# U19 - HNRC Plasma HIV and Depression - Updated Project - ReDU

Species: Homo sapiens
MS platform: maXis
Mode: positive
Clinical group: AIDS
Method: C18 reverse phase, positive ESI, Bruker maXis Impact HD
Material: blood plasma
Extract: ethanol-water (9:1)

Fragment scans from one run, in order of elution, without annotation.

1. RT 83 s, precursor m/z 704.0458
-----
602.022: 7,
622.031: 7,
644.012: 100,
645.013: 19
-----

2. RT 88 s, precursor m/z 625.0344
-----
393.970: 3,
455.988: 2,
475.994: 3,
477.991: 4,
540.006: 11,
558.016: 4,
622.028: 100,
623.031: 19
-----

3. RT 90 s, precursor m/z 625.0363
-----
393.970: 3,
455.986: 3,
475.994: 3,
477.989: 4,
540.006: 12,
541.010: 2,
558.017: 4,
622.028: 100,
623.032: 19
-----

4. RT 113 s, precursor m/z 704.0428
-----
84.082: 5,
602.021: 8,
644.010: 100,
645.012: 19,
685.982: 5
-----

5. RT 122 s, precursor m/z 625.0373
-----
393.969: 3,
455.988: 2,
475.995: 3,
477.989: 5,
540.007: 13,
558.018: 4,
622.029: 100,
623.031: 19
-----

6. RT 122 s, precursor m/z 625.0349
-----
393.971: 3,
413.977: 2,
455.987: 2,
475.994: 3,
477.990: 5,
540.006: 13,
558.017: 4,
622.029: 100,
623.031: 19
-----

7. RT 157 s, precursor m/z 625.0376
-----
393.971: 3,
455.989: 2,
475.993: 3,
477.989: 5,
540.006: 12,
558.016: 4,
622.028: 100,
623.031: 19
-----

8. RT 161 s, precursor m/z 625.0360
-----
393.970: 2,
455.986: 2,
475.993: 2,
477.990: 5,
540.006: 12,
558.016: 4,
622.029: 100,
623.032: 19
-----

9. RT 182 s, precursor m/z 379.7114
-----
183.067: 11,
201.077: 100,
202.079: 17,
255.105: 5
-----

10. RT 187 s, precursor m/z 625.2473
-----
331.954: 2,
393.971: 4,
413.977: 2,
455.988: 3,
475.995: 3,
477.989: 5,
540.006: 12,
541.009: 3,
558.017: 4,
622.029: 100,
623.032: 29
-----

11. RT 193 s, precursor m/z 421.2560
-----
110.071: 100,
119.050: 7,
136.076: 18,
138.067: 8,
178.133: 40,
206.129: 9,
223.155: 60,
224.160: 11,
251.151: 77,
290.162: 73,
291.165: 22,
308.175: 27,
309.177: 9,
393.266: 11
-----

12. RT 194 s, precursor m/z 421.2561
-----
110.071: 100,
138.065: 9,
178.134: 39,
179.135: 6,
223.155: 69,
224.160: 12,
251.150: 80,
252.151: 8,
290.161: 78,
291.163: 22,
308.171: 38,
309.175: 7,
393.265: 7,
421.253: 7
-----

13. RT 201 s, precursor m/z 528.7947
-----
143.117: 7,
175.119: 10,
187.145: 68,
215.136: 11,
227.104: 7,
232.138: 7,
251.164: 11,
345.224: 8,
355.702: 18,
364.214: 100,
364.715: 36,
365.215: 9,
366.179: 9,
528.794: 72
-----

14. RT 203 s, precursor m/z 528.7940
-----
112.087: 6,
175.118: 11,
187.144: 64,
188.147: 7,
215.138: 7,
251.166: 10,
345.219: 6,
355.702: 11,
356.203: 7,
364.214: 100,
364.715: 30,
365.215: 8,
366.179: 7,
528.793: 48
-----

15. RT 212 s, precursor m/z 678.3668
-----
173.128: 100,
174.132: 22,
201.123: 33,
202.130: 8,
240.135: 13,
258.144: 22,
327.169: 11,
329.182: 10,
339.201: 9,
430.264: 8,
511.293: 12,
622.036: 8,
642.359: 44,
643.359: 12
-----

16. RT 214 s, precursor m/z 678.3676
-----
128.107: 9,
173.128: 100,
174.130: 11,
175.118: 14,
201.123: 34,
240.133: 12,
258.143: 16,
327.166: 15,
329.186: 7,
339.202: 10,
622.030: 7,
625.340: 7,
642.356: 39,
643.362: 10
-----

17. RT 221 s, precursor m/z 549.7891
-----
110.071: 100,
111.076: 11,
138.068: 9,
159.092: 40,
160.094: 12,
169.075: 11,
170.061: 8,
175.119: 39,
271.177: 11,
279.125: 10,
296.150: 56,
306.124: 12,
324.143: 28,
549.792: 30
-----

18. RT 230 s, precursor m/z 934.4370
-----
217.082: 36,
288.119: 46,
316.114: 44,
417.160: 37,
532.190: 45,
585.213: 27,
603.227: 40,
672.247: 40,
690.260: 42,
785.331: 62,
786.339: 22,
803.338: 38,
804.344: 22,
934.433: 100
-----

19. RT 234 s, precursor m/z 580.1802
-----
165.067: 6,
173.128: 4,
208.070: 62,
209.075: 8,
404.148: 100,
405.152: 23,
406.151: 32,
525.295: 4
-----

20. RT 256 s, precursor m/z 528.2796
-----
86.096: 61,
110.071: 39,
132.102: 35,
159.090: 23,
166.061: 62,
173.128: 21,
223.156: 23,
234.124: 36,
245.185: 12,
251.150: 100,
252.154: 17,
296.150: 21,
324.146: 24,
437.231: 32
-----

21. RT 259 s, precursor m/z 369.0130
-----
148.050: 64,
148.086: 9,
176.081: 100,
177.086: 4,
237.117: 2
-----

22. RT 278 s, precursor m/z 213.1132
-----
89.039: 7,
115.045: 5,
129.045: 10,
133.929: 6,
145.062: 9,
155.068: 9,
158.971: 5,
169.076: 6,
171.069: 15,
184.072: 21,
185.076: 10,
197.082: 19,
198.087: 13,
213.113: 100
-----

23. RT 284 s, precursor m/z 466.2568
-----
137.062: 10,
166.122: 48,
175.076: 9,
203.071: 39,
203.104: 97,
204.104: 16,
288.160: 26,
295.132: 9,
297.126: 31,
298.130: 10,
313.141: 100,
314.142: 13,
315.150: 7,
464.215: 15
-----

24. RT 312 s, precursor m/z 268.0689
-----
127.035: 100,
191.013: 5
-----

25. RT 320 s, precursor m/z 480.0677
-----
284.252: 2,
304.035: 100,
305.038: 25,
306.033: 43,
307.033: 5
-----

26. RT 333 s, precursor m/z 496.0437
-----
113.024: 3,
141.018: 17,
285.017: 3,
287.037: 5,
317.995: 20,
318.999: 7,
320.011: 100,
321.014: 15,
322.008: 49,
323.011: 4,
362.020: 5,
364.018: 3,
460.027: 3
-----

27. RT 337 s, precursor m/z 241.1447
-----
130.886: 6,
144.059: 5,
145.063: 8,
156.067: 8,
171.067: 5,
184.074: 35,
185.079: 12,
197.093: 5,
241.144: 100
-----

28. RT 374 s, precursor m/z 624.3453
-----
255.211: 3,
393.971: 3,
413.977: 2,
415.973: 2,
455.988: 3,
475.995: 3,
477.990: 5,
540.006: 14,
558.017: 4,
622.029: 100
-----

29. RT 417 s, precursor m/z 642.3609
-----
122.061: 11,
140.072: 7,
152.070: 19,
170.081: 5,
188.091: 25,
206.101: 9,
220.036: 10,
276.050: 5,
339.291: 100,
340.293: 26,
540.312: 12,
558.319: 39,
559.326: 5,
588.349: 5
-----

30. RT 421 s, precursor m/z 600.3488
-----
98.983: 6,
122.063: 2,
155.010: 15,
173.023: 3,
247.242: 4,
261.040: 4,
265.251: 9,
317.063: 2,
335.075: 5,
339.290: 100,
340.295: 27,
341.297: 3
-----

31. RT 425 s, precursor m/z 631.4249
-----
317.179: 44,
318.185: 11,
335.189: 100,
336.194: 24,
337.233: 2,
353.200: 74,
354.202: 12,
355.203: 2,
371.213: 3,
544.335: 2,
595.406: 5
-----

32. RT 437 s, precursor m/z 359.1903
-----
105.000: 7,
110.975: 7,
133.036: 4,
165.022: 6,
201.043: 5,
214.047: 5,
215.055: 5,
247.070: 5,
265.072: 5,
341.179: 100,
342.182: 20,
343.177: 4,
357.168: 5,
359.189: 65
-----

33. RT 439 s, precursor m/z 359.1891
-----
97.966: 7,
110.975: 7,
130.075: 6,
131.084: 6,
141.023: 7,
163.045: 6,
163.076: 6,
191.041: 8,
209.048: 9,
214.053: 6,
223.064: 6,
341.178: 100,
342.183: 21,
359.189: 72
-----

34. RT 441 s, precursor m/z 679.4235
-----
341.180: 79,
342.181: 19,
343.188: 7,
343.226: 5,
359.189: 100,
360.195: 15,
361.203: 11,
377.201: 19,
378.204: 2,
379.216: 9,
573.316: 3,
622.028: 2
-----

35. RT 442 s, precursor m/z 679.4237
-----
341.178: 100,
342.181: 25,
343.188: 8,
359.119: 2,
359.189: 88,
360.194: 20,
361.205: 18,
362.204: 4,
365.204: 2,
377.200: 11,
378.206: 3,
379.222: 8
-----

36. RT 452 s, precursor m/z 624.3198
-----
393.971: 2,
475.994: 2,
477.990: 5,
540.006: 11,
558.017: 4,
622.029: 100
-----

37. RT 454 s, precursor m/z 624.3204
-----
393.971: 3,
455.987: 2,
475.994: 3,
477.989: 5,
540.006: 12,
558.017: 4,
622.029: 100
-----

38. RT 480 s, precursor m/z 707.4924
-----
644.015: 4,
645.016: 2,
707.490: 100
-----

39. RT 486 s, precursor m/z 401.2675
-----
117.958: 5,
311.296: 11,
341.174: 11,
399.306: 100
-----

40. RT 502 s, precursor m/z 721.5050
-----
417.265: 5,
721.507: 100
-----

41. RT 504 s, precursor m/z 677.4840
-----
350.256: 4,
350.759: 5,
351.229: 13,
353.266: 35,
354.270: 5,
367.191: 7,
373.217: 10,
374.212: 6,
675.470: 5,
677.479: 100
-----

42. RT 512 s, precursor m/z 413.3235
-----
217.101: 3,
319.195: 6,
337.204: 13,
378.153: 3,
413.323: 100
-----

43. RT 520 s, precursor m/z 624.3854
-----
393.970: 3,
455.989: 2,
475.993: 2,
477.989: 5,
540.006: 12,
558.017: 4,
622.029: 100
-----

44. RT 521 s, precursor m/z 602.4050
-----
154.122: 16,
166.123: 38,
167.125: 3,
206.154: 10,
246.146: 15,
250.141: 7,
262.144: 100,
263.146: 18,
264.149: 3,
280.156: 10,
298.168: 7,
421.236: 3,
584.389: 4,
600.385: 20
-----

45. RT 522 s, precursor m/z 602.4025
-----
80.946: 3,
154.122: 10,
166.123: 11,
196.130: 9,
220.135: 3,
246.151: 6,
248.126: 14,
249.130: 4,
250.142: 4,
262.144: 32,
263.145: 8,
280.157: 4,
600.388: 100,
602.402: 7
-----

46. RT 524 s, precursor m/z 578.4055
-----
154.122: 8,
166.122: 31,
194.119: 4,
206.154: 6,
246.150: 4,
250.141: 18,
251.153: 3,
262.144: 100,
263.146: 17,
280.151: 12,
281.153: 4,
298.164: 7,
542.387: 5,
560.388: 3
-----

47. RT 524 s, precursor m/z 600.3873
-----
154.123: 4,
166.125: 9,
196.133: 6,
248.125: 20,
262.144: 23,
263.150: 3,
280.156: 4,
600.387: 100
-----

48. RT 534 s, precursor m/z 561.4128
-----
165.091: 3,
262.144: 5,
281.171: 4,
283.191: 2,
337.235: 4,
339.253: 2,
543.399: 3,
559.130: 30,
559.415: 7,
561.413: 100
-----

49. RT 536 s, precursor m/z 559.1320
-----
73.047: 2,
80.948: 2,
166.121: 4,
223.064: 2,
224.062: 2,
225.042: 4,
268.989: 3,
285.008: 4,
287.008: 3,
300.062: 3,
301.060: 3,
356.070: 3,
357.068: 7,
559.131: 100
-----

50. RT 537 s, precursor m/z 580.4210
-----
154.122: 45,
166.122: 47,
167.125: 7,
196.133: 79,
197.139: 9,
220.134: 18,
250.143: 21,
262.143: 100,
263.146: 24,
265.255: 21,
280.157: 16,
298.161: 11,
565.393: 7,
577.386: 8
-----

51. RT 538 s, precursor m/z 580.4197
-----
137.096: 6,
154.123: 26,
166.123: 34,
196.134: 30,
220.134: 7,
250.143: 20,
262.144: 100,
263.150: 13,
280.151: 12,
298.168: 7,
327.228: 12,
368.345: 5,
465.239: 7,
577.400: 6
-----

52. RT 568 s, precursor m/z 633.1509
-----
223.062: 5,
224.065: 3,
225.036: 4,
225.064: 5,
285.010: 3,
287.003: 3,
299.062: 4,
301.056: 3,
356.070: 3,
357.071: 6,
360.025: 3,
373.097: 2,
431.081: 3,
633.149: 100
-----

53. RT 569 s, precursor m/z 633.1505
-----
223.063: 7,
225.064: 4,
226.053: 2,
281.050: 3,
285.009: 4,
286.013: 2,
287.008: 2,
299.062: 5,
355.071: 7,
356.071: 6,
357.069: 11,
358.067: 3,
361.020: 2,
633.149: 100
-----

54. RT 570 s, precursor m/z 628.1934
-----
223.063: 58,
224.063: 13,
225.044: 18,
267.000: 10,
281.051: 14,
285.010: 30,
297.083: 11,
299.062: 37,
355.069: 100,
356.070: 31,
357.068: 19,
359.028: 23,
371.101: 17,
429.089: 9
-----

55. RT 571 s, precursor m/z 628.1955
-----
167.054: 10,
223.064: 42,
224.063: 10,
225.043: 28,
266.999: 17,
281.052: 15,
285.010: 36,
299.062: 51,
341.017: 11,
355.070: 100,
356.071: 37,
357.069: 21,
359.028: 23,
371.099: 19
-----

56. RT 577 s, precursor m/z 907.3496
-----
284.813: 1,
493.209: 1,
515.195: 1,
516.215: 1,
907.351: 100
-----

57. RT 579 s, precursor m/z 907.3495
-----
177.113: 5,
284.816: 6,
907.354: 100
-----

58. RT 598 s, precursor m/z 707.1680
-----
223.061: 5,
225.049: 3,
287.007: 3,
297.082: 2,
299.065: 5,
300.063: 3,
301.055: 3,
355.069: 6,
356.069: 4,
357.070: 10,
358.071: 5,
371.098: 3,
431.084: 3,
707.169: 100
-----

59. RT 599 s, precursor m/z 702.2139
-----
223.063: 36,
225.042: 14,
281.050: 13,
285.010: 21,
299.062: 39,
341.018: 20,
355.070: 100,
356.070: 30,
357.065: 16,
359.029: 42,
360.027: 14,
371.102: 26,
372.102: 9,
429.088: 18
-----

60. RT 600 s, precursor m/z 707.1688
-----
223.064: 3,
224.065: 2,
225.060: 3,
285.010: 3,
299.062: 4,
301.059: 4,
355.070: 6,
356.068: 6,
357.068: 8,
358.067: 3,
360.031: 3,
361.027: 6,
373.099: 3,
707.167: 100
-----

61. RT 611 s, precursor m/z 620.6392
-----
289.944: 6,
331.954: 11,
351.960: 7,
393.970: 17,
413.976: 12,
415.973: 12,
455.987: 16,
457.986: 5,
475.994: 20,
477.989: 32,
478.984: 5,
540.006: 100,
541.009: 11,
558.016: 27
-----

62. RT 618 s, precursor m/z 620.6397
-----
289.944: 7,
331.954: 11,
351.961: 7,
393.971: 20,
413.978: 12,
415.972: 11,
455.986: 16,
457.983: 6,
475.993: 19,
477.989: 41,
478.995: 5,
540.006: 100,
541.009: 12,
558.016: 31
-----

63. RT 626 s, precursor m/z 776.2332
-----
223.063: 24,
281.052: 11,
285.009: 22,
299.062: 35,
341.019: 12,
355.069: 100,
356.071: 23,
357.069: 18,
359.028: 31,
360.028: 14,
371.100: 38,
372.103: 11,
429.088: 19,
445.119: 12
-----

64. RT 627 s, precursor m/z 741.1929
-----
149.045: 43,
167.056: 30,
221.084: 19,
225.044: 19,
239.094: 22,
281.051: 51,
285.009: 17,
299.061: 100,
300.060: 18,
341.020: 29,
344.977: 17,
355.069: 22,
359.029: 55,
415.038: 25
-----

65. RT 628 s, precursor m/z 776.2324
-----
223.064: 37,
225.043: 14,
281.052: 16,
285.010: 19,
299.063: 37,
341.018: 13,
355.070: 100,
356.071: 35,
357.070: 17,
359.029: 35,
360.029: 13,
371.100: 33,
372.101: 15,
429.089: 27
-----

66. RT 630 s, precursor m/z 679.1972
-----
142.938: 100,
160.948: 5,
164.921: 10,
264.846: 24,
385.177: 5,
470.340: 7
-----

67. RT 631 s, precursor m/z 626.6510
-----
82.945: 5,
164.920: 7,
287.950: 6,
395.970: 6,
477.992: 6,
479.988: 5,
541.007: 21,
542.012: 9,
559.024: 5,
560.025: 6,
622.024: 8,
623.031: 100,
624.032: 95,
625.038: 11
-----

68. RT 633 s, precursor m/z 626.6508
-----
184.889: 4,
190.901: 4,
355.061: 6,
393.965: 5,
476.996: 7,
478.986: 7,
540.011: 7,
541.007: 18,
542.005: 11,
560.021: 5,
622.030: 8,
623.031: 100,
624.034: 96,
625.041: 12
-----

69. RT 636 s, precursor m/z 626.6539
-----
190.901: 6,
299.062: 5,
331.951: 6,
332.957: 5,
477.003: 6,
477.992: 6,
478.995: 6,
541.009: 14,
542.012: 8,
559.020: 6,
622.030: 5,
623.031: 100,
624.036: 77,
625.038: 10
-----

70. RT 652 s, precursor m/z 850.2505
-----
223.063: 20,
281.051: 13,
285.009: 16,
299.061: 26,
341.018: 8,
355.070: 100,
356.071: 34,
357.067: 19,
359.029: 26,
371.101: 35,
372.101: 11,
429.089: 22,
430.087: 11,
445.121: 12
-----

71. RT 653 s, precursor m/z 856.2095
-----
223.063: 13,
299.059: 21,
300.061: 12,
301.059: 13,
355.069: 50,
356.071: 42,
357.068: 44,
358.069: 20,
359.028: 16,
360.029: 11,
361.027: 13,
372.101: 13,
373.101: 12,
856.207: 100
-----

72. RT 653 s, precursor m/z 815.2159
-----
149.044: 21,
167.055: 14,
221.083: 33,
225.044: 19,
239.095: 51,
281.051: 25,
285.009: 15,
299.061: 54,
355.069: 100,
356.072: 44,
357.066: 34,
359.031: 21,
415.036: 21,
416.038: 15
-----

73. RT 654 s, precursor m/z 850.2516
-----
223.063: 23,
281.051: 11,
285.010: 19,
299.062: 35,
341.017: 11,
355.070: 100,
356.070: 39,
357.068: 21,
359.030: 33,
360.030: 10,
371.101: 35,
372.101: 16,
429.090: 23,
445.121: 11
-----

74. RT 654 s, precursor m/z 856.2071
-----
223.067: 15,
299.062: 16,
301.063: 10,
355.071: 34,
356.072: 43,
357.071: 44,
358.069: 22,
359.029: 17,
361.026: 23,
371.101: 10,
372.104: 15,
373.098: 18,
431.091: 12,
856.208: 100
-----

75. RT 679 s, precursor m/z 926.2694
-----
223.063: 17,
299.063: 32,
355.070: 100,
356.071: 38,
357.067: 22,
359.029: 30,
360.027: 12,
371.101: 42,
372.101: 18,
373.094: 13,
429.088: 36,
430.090: 17,
431.088: 14,
445.121: 14
-----

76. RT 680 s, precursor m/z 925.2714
-----
223.063: 17,
281.051: 11,
285.010: 14,
299.062: 27,
355.070: 100,
356.071: 34,
357.068: 16,
359.028: 32,
360.028: 12,
371.100: 47,
372.102: 17,
429.088: 33,
430.090: 17,
445.119: 13
-----

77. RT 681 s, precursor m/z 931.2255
-----
223.065: 18,
301.059: 13,
355.070: 41,
356.071: 28,
357.068: 35,
358.065: 24,
360.028: 15,
371.099: 13,
372.100: 12,
373.095: 17,
431.087: 12,
447.119: 11,
929.224: 100,
931.224: 63
-----

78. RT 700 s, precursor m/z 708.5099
-----
439.198: 10,
440.205: 7,
495.267: 71,
496.268: 21,
551.330: 100,
552.331: 48,
553.335: 8,
607.391: 93,
608.392: 32,
609.396: 5,
663.449: 81,
664.456: 41,
665.464: 9,
708.501: 6
-----

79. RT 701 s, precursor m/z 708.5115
-----
439.202: 17,
495.267: 86,
496.271: 27,
497.272: 4,
551.329: 84,
552.337: 33,
553.338: 8,
607.390: 100,
608.396: 46,
609.399: 11,
663.456: 82,
664.458: 39,
665.468: 8,
705.515: 3
-----

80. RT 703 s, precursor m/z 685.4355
-----
685.436: 100
-----

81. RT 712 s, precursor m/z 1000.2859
-----
223.064: 10,
281.052: 18,
297.079: 11,
299.065: 26,
341.014: 12,
355.072: 100,
356.070: 38,
357.071: 20,
359.028: 23,
371.103: 33,
373.102: 15,
429.086: 25,
430.089: 9,
445.121: 9
-----

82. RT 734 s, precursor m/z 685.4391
-----
90.977: 12,
132.987: 6,
156.989: 6,
158.961: 10,
216.922: 16,
218.921: 5,
226.951: 10,
367.176: 6,
683.624: 7,
685.437: 100
-----

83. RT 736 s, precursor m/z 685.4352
-----
156.984: 5,
158.964: 8,
175.038: 4,
176.067: 5,
197.078: 5,
209.077: 6,
216.920: 7,
226.952: 14,
269.134: 4,
311.004: 6,
685.434: 100
-----

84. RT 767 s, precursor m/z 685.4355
-----
90.976: 7,
132.987: 5,
158.964: 8,
159.035: 4,
172.980: 4,
200.952: 4,
226.952: 15,
685.434: 100
-----

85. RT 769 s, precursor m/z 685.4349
-----
132.986: 5,
158.965: 29,
162.049: 5,
174.995: 5,
175.034: 8,
176.063: 10,
184.982: 6,
216.924: 5,
226.950: 14,
243.942: 6,
344.993: 6,
345.237: 6,
683.433: 5,
685.434: 100
-----

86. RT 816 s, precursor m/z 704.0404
-----
540.013: 6,
602.026: 7,
622.042: 5,
644.008: 100,
645.012: 25
-----

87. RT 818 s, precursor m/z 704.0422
-----
84.080: 13,
602.021: 5,
622.035: 6,
644.011: 100,
645.013: 8,
646.028: 7
-----

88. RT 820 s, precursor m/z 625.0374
-----
393.971: 2,
475.995: 2,
477.990: 4,
540.006: 12,
558.017: 3,
622.029: 100,
623.032: 19
-----

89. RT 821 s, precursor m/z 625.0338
-----
393.971: 3,
455.989: 2,
475.993: 3,
477.989: 5,
540.006: 12,
558.016: 4,
622.029: 100,
623.032: 19
-----

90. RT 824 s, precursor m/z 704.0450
-----
602.019: 10,
622.033: 8,
644.011: 100,
645.006: 15
-----

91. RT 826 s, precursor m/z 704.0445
-----
582.019: 5,
602.024: 9,
622.030: 5,
644.008: 100,
645.010: 20
-----

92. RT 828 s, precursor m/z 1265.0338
-----
622.034: 13,
644.012: 100,
645.017: 17
-----
